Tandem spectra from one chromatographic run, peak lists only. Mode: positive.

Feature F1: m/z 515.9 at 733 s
135.0 (33),
227.0 (100),
242.9 (42),
244.0 (31),
311.9 (39),
381.7 (31),
396.2 (34),
447.4 (30),
507.9 (36),
513.4 (63)

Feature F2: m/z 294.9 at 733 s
159.0 (100),
159.0 (15),
161.9 (11),
169.2 (14),
179.1 (12),
227.0 (69),
277.2 (12),
293.2 (14),
293.2 (19),
295.2 (23)

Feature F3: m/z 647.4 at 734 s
219.2 (41),
227.0 (54),
362.9 (39),
382.8 (41),
418.8 (38),
491.4 (42),
583.9 (42),
643.8 (43),
645.0 (46),
647.4 (100)

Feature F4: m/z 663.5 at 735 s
159.0 (53),
227.0 (73),
311.3 (53),
383.1 (59),
430.9 (55),
495.3 (100),
496.3 (75),
660.6 (60),
661.5 (67),
663.4 (92)

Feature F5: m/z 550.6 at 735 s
107.2 (31),
226.9 (32),
273.9 (28),
290.2 (28),
298.4 (40),
546.4 (34),
547.9 (29),
548.9 (29),
550.6 (100),
551.0 (50)

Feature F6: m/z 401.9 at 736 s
130.0 (38),
159.0 (31),
198.0 (45),
227.0 (46),
266.0 (100),
353.2 (32),
357.0 (26),
399.3 (27),
399.3 (30),
400.2 (27)

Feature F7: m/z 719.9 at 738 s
110.4 (26),
226.9 (100),
242.9 (25),
287.3 (26),
312.9 (26),
362.9 (29),
496.3 (25),
496.8 (26),
556.8 (27),
719.5 (28)

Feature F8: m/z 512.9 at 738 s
159.0 (93),
222.9 (49),
227.0 (70),
242.9 (100),
302.9 (49),
311.9 (46),
381.8 (50),
384.8 (46),
510.3 (67),
511.3 (50)

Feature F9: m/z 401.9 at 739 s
130.0 (42),
159.0 (35),
246.1 (35),
266.0 (100),
339.3 (35),
359.2 (35),
389.2 (35),
399.2 (38),
400.3 (33),
402.3 (35)

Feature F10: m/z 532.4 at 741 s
135.6 (44),
227.0 (100),
228.0 (45),
229.0 (39),
263.0 (41),
266.0 (63),
379.8 (43),
451.3 (39),
529.4 (40),
532.4 (81)

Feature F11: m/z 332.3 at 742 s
104.1 (23),
130.0 (21),
134.2 (24),
145.0 (25),
149.1 (20),
198.0 (22),
320.8 (23),
329.2 (22),
332.3 (20),
332.3 (100)

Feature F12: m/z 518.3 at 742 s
159.0 (54),
367.2 (72),
379.9 (62),
407.9 (60),
447.1 (60),
453.2 (58),
515.4 (78),
516.4 (100),
518.3 (56),
518.4 (88)

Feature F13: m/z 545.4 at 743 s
227.0 (34),
361.8 (50),
366.9 (31),
371.2 (34),
410.9 (31),
431.8 (41),
463.2 (32),
543.4 (38),
545.4 (38),
545.4 (100)

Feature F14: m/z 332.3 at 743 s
130.0 (72),
156.1 (40),
157.0 (40),
162.1 (40),
200.0 (35),
240.3 (81),
266.0 (61),
266.0 (36),
332.2 (52),
332.3 (100)

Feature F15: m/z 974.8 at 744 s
123.5 (42),
227.0 (100),
411.2 (41),
532.8 (48),
574.9 (47),
716.5 (44),
728.5 (50),
838.9 (50),
890.3 (45),
924.7 (45)

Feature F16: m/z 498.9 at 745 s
130.0 (14),
159.0 (26),
186.8 (14),
227.0 (100),
261.1 (13),
304.9 (13),
338.9 (14),
455.1 (13),
496.3 (14),
497.3 (13)

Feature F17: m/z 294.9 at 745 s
110.7 (14),
145.7 (12),
146.7 (17),
159.0 (100),
160.4 (18),
206.5 (13),
227.0 (60),
265.2 (10),
293.2 (12),
295.2 (12)

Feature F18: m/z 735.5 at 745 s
135.0 (49),
227.0 (76),
228.0 (41),
266.0 (57),
328.9 (40),
483.2 (39),
542.9 (38),
647.8 (41),
735.5 (100),
735.5 (61)

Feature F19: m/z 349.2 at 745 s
216.0 (15),
216.9 (23),
280.1 (21),
293.5 (24),
299.7 (12),
300.9 (25),
333.0 (9),
349.2 (100),
349.2 (39),
349.4 (12)

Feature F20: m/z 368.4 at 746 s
101.6 (10),
132.5 (9),
147.1 (8),
232.9 (10),
244.2 (9),
298.9 (9),
323.8 (10),
351.2 (13),
360.6 (8),
368.4 (100)

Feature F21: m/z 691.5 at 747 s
130.0 (27),
216.9 (28),
447.8 (24),
453.9 (26),
459.9 (24),
600.8 (25),
661.7 (24),
689.5 (23),
689.6 (27),
691.5 (100)

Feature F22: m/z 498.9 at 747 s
159.0 (26),
159.5 (12),
163.0 (12),
227.0 (100),
228.0 (26),
295.9 (18),
322.9 (12),
362.1 (11),
362.9 (23),
496.6 (17)

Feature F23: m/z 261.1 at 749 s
95.5 (16),
107.1 (11),
108.1 (17),
144.1 (11),
153.6 (18),
156.3 (15),
248.1 (9),
259.1 (15),
259.1 (16),
261.1 (100)

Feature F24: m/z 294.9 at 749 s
103.6 (18),
159.0 (47),
159.2 (27),
195.1 (18),
199.1 (24),
225.6 (19),
227.0 (100),
238.1 (20),
263.1 (20),
278.2 (20)

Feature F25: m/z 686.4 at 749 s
161.0 (71),
226.9 (78),
228.0 (71),
230.9 (83),
360.0 (75),
379.9 (73),
434.4 (79),
498.9 (78),
652.8 (100),
686.4 (75)

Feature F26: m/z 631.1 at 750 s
159.0 (43),
227.0 (100),
362.9 (21),
363.9 (15),
364.9 (15),
459.8 (15),
498.9 (31),
566.9 (16),
631.1 (15),
631.4 (22)

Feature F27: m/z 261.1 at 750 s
130.1 (20),
143.8 (20),
165.6 (19),
177.5 (20),
230.0 (18),
234.1 (16),
243.1 (18),
244.1 (16),
259.1 (24),
261.1 (100)

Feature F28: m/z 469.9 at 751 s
130.0 (95),
198.0 (51),
227.0 (100),
237.4 (54),
243.9 (37),
266.0 (75),
341.2 (47),
467.3 (61),
467.8 (44),
468.2 (46)

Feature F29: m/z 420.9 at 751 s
216.9 (100),
222.9 (58),
227.0 (79),
243.9 (35),
308.9 (65),
337.1 (38),
381.9 (38),
419.2 (48),
419.4 (37),
421.2 (50)

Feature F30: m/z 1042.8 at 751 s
227.0 (48),
362.9 (51),
430.9 (100),
498.9 (38),
594.8 (34),
662.8 (39),
823.1 (43),
920.4 (41),
984.8 (38),
995.7 (35)

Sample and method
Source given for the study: Montastraea annularis
Instrument: maXis
This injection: method: maXis
Study: M annularis microbial community isolates
Tags: proteomics
